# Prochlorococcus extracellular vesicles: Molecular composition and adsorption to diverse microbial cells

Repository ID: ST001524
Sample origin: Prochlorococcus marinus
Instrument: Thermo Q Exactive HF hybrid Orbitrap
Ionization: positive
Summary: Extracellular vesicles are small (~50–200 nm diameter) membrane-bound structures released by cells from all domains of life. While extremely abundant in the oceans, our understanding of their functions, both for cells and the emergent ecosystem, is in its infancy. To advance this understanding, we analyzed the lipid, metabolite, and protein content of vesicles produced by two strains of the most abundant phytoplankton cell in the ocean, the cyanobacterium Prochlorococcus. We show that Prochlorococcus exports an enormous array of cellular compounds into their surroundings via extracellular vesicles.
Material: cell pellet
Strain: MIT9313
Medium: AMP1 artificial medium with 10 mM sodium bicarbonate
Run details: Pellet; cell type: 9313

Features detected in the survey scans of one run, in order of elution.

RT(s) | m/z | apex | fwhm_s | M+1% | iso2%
654 | 322.107 | 8.3e4 | 16 | - | -
654 | 137.984 | 7.4e4 | 23 | - | -
655 | 128.954 | 4.3e5 | 47 | - | -
655 | 318.112 | 9.8e4 | 23 | - | -
655 | 199.006 | 8.1e4 | 24 | - | -
656 | 122.007 | 3.2e5 | 23 | 14 | -
656 | 120.973 | 1.3e5 | 14 | - | -
657 | 144.982 | 5.1e5 | 56 | - | -
657 | 183.029 | 4.3e5 | 25 | - | -
657 | 237.987 | 4.1e5 | 13 | - | -
657 | 163.033 | 3.3e5 | 25 | - | -
657 | 219.989 | 2.3e5 | 13 | 24 | 30
657 | 200.043 | 2.3e5 | 102 | - | -
657 | 241.019 | 1.8e5 | 15 | - | -
657 | 239.985 | 1.5e5 | 15 | - | -
657 | 165.064 | 1.3e5 | 13 | - | -
657 | 236.953 | 1.2e5 | 11 | - | -
657 | 231.983 | 1.2e5 | 15 | - | -
657 | 223.021 | 1.2e5 | 15 | - | -
657 | 186.944 | 1.0e5 | 16 | - | -
657 | 191.103 | 9.6e4 | 11 | - | -
657 | 253.965 | 9.4e4 | 11 | - | -
657 | 143.067 | 8.5e4 | 21 | - | -
657 | 309.041 | 8.5e4 | 19 | - | -
657 | 237.954 | 7.5e4 | 8 | - | -
657 | 195.974 | 6.7e4 | 13 | - | -
657 | 303.959 | 6.7e4 | 9 | - | -
658 | 197.009 | 4.8e5 | 35 | - | -
658 | 312.041 | 4.5e5 | 17 | - | -
658 | 111.092 | 4.0e5 | 104 | - | -
658 | 239.021 | 4.0e5 | 17 | - | -
658 | 221.023 | 3.8e5 | 16 | - | -
658 | 240.022 | 1.7e5 | 16 | - | -
658 | 209.052 | 1.6e5 | 81 | - | -
658 | 238.988 | 1.6e5 | 12 | - | -
658 | 222.024 | 1.1e5 | 15 | - | -
658 | 223.987 | 8.7e4 | 14 | - | -
658 | 237.001 | 7.0e4 | 14 | - | -
660 | 353.936 | 7.6e4 | 17 | - | -
661 | 152.036 | 1.4e5 | 52 | - | -
662 | 449.148 | 1.1e5 | 21 | - | -
663 | 251.034 | 2.2e5 | 8 | - | -
663 | 367.094 | 1.2e5 | 17 | - | -
663 | 310.058 | 1.1e5 | 12 | - | -
663 | 113.082 | 8.7e4 | 77 | - | -
663 | 205.119 | 8.0e4 | 11 | - | -
664 | 192.009 | 1.6e5 | 10 | - | -
664 | 268.045 | 9.4e4 | 8 | - | -
664 | 309.025 | 8.3e4 | 7 | - | -
664 | 296.058 | 6.6e4 | 7 | - | -
665 | 252.068 | 4.9e5 | 9 | 29 | 30
665 | 193.044 | 3.8e5 | 10 | - | -
665 | 121.051 | 1.2e5 | 20 | - | -
665 | 98.080 | 1.0e5 | 62 | - | -
665 | 142.120 | 9.9e4 | 14 | - | -
665 | 340.048 | 8.9e4 | 7 | - | -
665 | 323.104 | 7.1e4 | 7 | - | -
666 | 196.075 | 1.7e5 | 10 | - | -
666 | 264.081 | 1.5e5 | 8 | - | -
666 | 391.094 | 1.4e5 | 43 | - | -
666 | 242.099 | 1.4e5 | 7 | - | -
666 | 165.064 | 1.2e5 | 9 | - | -
666 | 195.078 | 1.1e5 | 10 | - | -
666 | 186.160 | 8.4e4 | 52 | - | -
667 | 333.087 | 3.2e5 | 14 | - | -
667 | 138.078 | 2.7e5 | 12 | - | -
667 | 250.051 | 2.3e5 | 8 | - | -
667 | 197.096 | 2.2e5 | 10 | - | -
667 | 340.036 | 1.6e5 | 10 | - | -
667 | 255.087 | 8.1e4 | 7 | - | -
667 | 113.108 | 7.1e4 | 46 | - | -
668 | 131.082 | 3.6e5 | 10 | - | -
668 | 141.077 | 9.2e4 | 54 | - | -
668 | 373.103 | 8.2e4 | 7 | - | -
668 | 235.081 | 7.7e4 | 9 | - | -
668 | 168.069 | 7.5e4 | 18 | - | -
668 | 296.046 | 7.0e4 | 9 | - | -
668 | 96.056 | 2.0e5 | 86 | - | -
668 | 115.123 | 1.4e5 | 44 | - | -
668 | 208.088 | 9.1e4 | 11 | - | -
668 | 178.098 | 8.6e4 | 76 | - | -
669 | 214.119 | 2.9e5 | 10 | - | -
669 | 363.095 | 2.2e5 | 9 | - | -
669 | 238.123 | 1.9e5 | 10 | - | -
669 | 341.113 | 1.9e5 | 8 | - | -
669 | 237.102 | 1.4e5 | 10 | - | -
669 | 241.081 | 1.1e5 | 7 | - | -
669 | 134.101 | 1.0e5 | 9 | - | -
670 | 236.080 | 4.4e5 | 7 | - | -
670 | 168.113 | 3.1e5 | 23 | - | -
670 | 513.144 | 2.4e5 | 7 | - | -
670 | 154.990 | 1.9e5 | 91 | - | -
670 | 422.119 | 1.8e5 | 7 | 44 | -
670 | 417.222 | 1.6e5 | 17 | - | -
670 | 199.121 | 1.3e5 | 10 | - | -
670 | 256.177 | 1.3e5 | 9 | - | -
670 | 296.589 | 9.9e4 | 6 | - | -
670 | 421.085 | 7.1e4 | 5 | - | -
671 | 427.213 | 4.5e5 | 8 | 22 | -
671 | 449.195 | 3.9e5 | 8 | 23 | -
671 | 247.140 | 3.8e5 | 10 | - | -
671 | 742.232 | 2.2e5 | 7 | 58 | 36
671 | 475.180 | 1.2e5 | 13 | - | -
671 | 349.100 | 1.1e5 | 7 | - | -
671 | 244.075 | 7.9e4 | 14 | - | -
671 | 592.172 | 7.5e4 | 7 | - | -
672 | 246.091 | 6.3e5 | 22 | - | -
672 | 83.086 | 5.8e5 | 23 | 9 | -
672 | 141.139 | 3.4e5 | 11 | - | -
672 | 497.141 | 2.9e5 | 9 | 29 | -
672 | 325.082 | 2.3e5 | 10 | - | -
672 | 143.027 | 1.7e5 | 10 | - | -
672 | 187.104 | 1.4e5 | 7 | - | -
672 | 184.075 | 1.2e5 | 14 | - | -
672 | 692.254 | 1.1e5 | 8 | - | -
673 | 441.184 | 7.4e5 | 11 | 21 | 8
673 | 165.071 | 6.9e5 | 185 | - | -
673 | 121.040 | 6.8e5 | 16 | - | -
673 | 262.086 | 5.2e5 | 11 | - | -
673 | 710.252 | 4.1e5 | 8 | 40 | 28
673 | 288.149 | 2.7e5 | 10 | - | -
673 | 184.090 | 2.4e5 | 7 | - | -
673 | 314.165 | 2.3e5 | 5 | - | -
673 | 688.273 | 2.0e5 | 8 | - | -
673 | 479.152 | 1.9e5 | 8 | - | -
673 | 185.098 | 1.8e5 | 11 | - | -
673 | 245.083 | 1.7e5 | 13 | - | -
673 | 93.045 | 1.4e5 | 15 | - | -
673 | 296.118 | 1.4e5 | 8 | - | -
673 | 269.107 | 1.2e5 | 12 | - | -
673 | 105.066 | 1.1e5 | 31 | - | -
673 | 439.062 | 1.1e5 | 9 | - | -
673 | 311.200 | 1.0e5 | 16 | - | -
673 | 170.075 | 9.7e4 | 8 | - | -
673 | 334.118 | 8.9e4 | 6 | - | -
673 | 233.089 | 7.8e4 | 9 | - | -
673 | 278.080 | 7.4e4 | 13 | - | -
674 | 182.077 | 6.6e5 | 54 | - | -
674 | 311.102 | 5.4e5 | 10 | 24 | 16
674 | 309.069 | 3.2e5 | 12 | - | -
674 | 351.082 | 3.2e5 | 9 | 31 | 36
674 | 503.135 | 3.0e5 | 8 | 28 | -
674 | 350.048 | 2.5e5 | 8 | 33 | -
674 | 274.059 | 1.8e5 | 12 | - | -
674 | 366.610 | 1.7e5 | 7 | - | -
674 | 521.134 | 1.6e5 | 10 | 55 | -
674 | 171.022 | 1.5e5 | 11 | - | -
674 | 313.118 | 1.5e5 | 8 | - | -
674 | 367.110 | 1.4e5 | 8 | - | -
674 | 411.155 | 1.3e5 | 10 | - | -
674 | 367.609 | 1.2e5 | 4 | - | -
674 | 395.072 | 1.0e5 | 8 | - | -
674 | 386.600 | 1.0e5 | 5 | - | -
674 | 470.671 | 8.4e4 | 4 | - | -
674 | 180.062 | 7.0e4 | 10 | - | -
674 | 257.101 | 6.8e4 | 9 | - | -
675 | 188.102 | 7.4e5 | 11 | 10 | -
675 | 350.093 | 1.6e5 | 24 | - | -
675 | 270.076 | 1.1e5 | 10 | - | -
675 | 273.148 | 9.0e4 | 11 | - | -
675 | 226.022 | 7.6e4 | 8 | - | -
676 | 292.058 | 5.2e5 | 10 | 19 | 20
676 | 233.113 | 1.8e5 | 17 | - | -
676 | 409.073 | 9.7e4 | 6 | - | -
676 | 124.112 | 8.3e4 | 27 | - | -
677 | 290.135 | 3.8e5 | 17 | - | -
677 | 134.081 | 3.3e5 | 9 | - | -
677 | 367.060 | 1.2e5 | 7 | - | -
677 | 219.989 | 9.8e4 | 5 | - | -
677 | 140.021 | 9.7e4 | 34 | - | -
677 | 189.062 | 8.8e4 | 73 | - | -
677 | 332.050 | 8.4e4 | 8 | - | -
677 | 241.019 | 8.1e4 | 7 | - | -
678 | 221.024 | 2.1e5 | 8 | - | -
678 | 237.988 | 1.5e5 | 8 | - | -
678 | 240.023 | 1.1e5 | 10 | - | -
678 | 408.039 | 8.1e4 | 5 | - | -
678 | 352.046 | 6.6e4 | 7 | - | -
679 | 223.021 | 7.5e4 | 4 | - | -
679 | 125.045 | 7.3e4 | 11 | - | -
679 | 137.984 | 6.8e4 | 5 | - | -
680 | 139.050 | 5.7e5 | 19 | - | -
680 | 323.064 | 5.1e5 | 17 | 12 | -
680 | 386.060 | 1.5e5 | 14 | - | -
680 | 122.547 | 1.2e5 | 17 | - | -
680 | 81.034 | 8.7e4 | 8 | - | -
680 | 207.077 | 7.9e4 | 8 | - | -
681 | 132.066 | 3.2e5 | 12 | - | -
681 | 252.144 | 1.5e5 | 35 | - | -
681 | 420.116 | 1.1e5 | 9 | - | -
681 | 384.119 | 8.9e4 | 5 | - | -
681 | 345.046 | 8.1e4 | 6 | - | -
681 | 120.102 | 7.9e4 | 34 | - | -
681 | 449.147 | 7.6e4 | 7 | - | -
682 | 120.066 | 6.2e5 | 10 | - | -
682 | 398.134 | 2.4e5 | 9 | - | -
682 | 308.055 | 9.9e4 | 4 | - | -
682 | 249.031 | 8.8e4 | 5 | - | -
682 | 393.155 | 8.7e4 | 23 | - | -
682 | 111.075 | 8.2e4 | 8 | - | -
